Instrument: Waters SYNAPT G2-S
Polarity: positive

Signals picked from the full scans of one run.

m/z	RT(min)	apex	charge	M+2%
430.8751	1.67	1.8e3	-	-
425.1510	1.67	1.8e3	-	-
257.1496	1.67	1.8e3	-	-
231.0486	1.67	1.7e3	-	-
331.8450	1.67	1.7e3	-	-
172.9438	1.67	1.5e3	-	-
553.3920	1.69	2.2e3	-	-
234.9275	1.69	1.8e3	-	-
441.1251	1.69	1.6e3	-	-
371.2918	1.69	1.5e3	-	-
297.8763	1.69	1.3e3	-	-
500.8011	1.71	1.8e3	-	-
402.9022	1.71	1.4e3	-	-
476.8388	1.72	1.6e3	-	-
300.9471	1.72	1.4e3	-	-
205.0680	1.76	1.4e3	-	-
247.9036	1.76	1.3e3	-	-
200.2012	1.76	1.2e3	-	-
231.2511	1.78	1.6e3	-	-
478.8156	1.79	2.1e3	-	-
290.9046	1.79	1.7e3	-	-
351.8963	1.79	1.4e3	-	-
366.2800	1.81	1.7e3	-	-
162.9712	1.81	1.7e3	-	-
154.9959	1.81	1.7e3	-	-
217.9832	1.81	1.4e3	-	-
265.2528	1.83	1.6e3	-	-
177.0909	1.83	1.4e3	-	-
391.2111	1.83	1.4e3	-	-
427.2444	1.83	1.2e3	-	-
301.2118	1.84	1.4e3	-	-
183.9122	1.84	1.4e3	-	-
379.2032	1.88	1.5e3	-	-
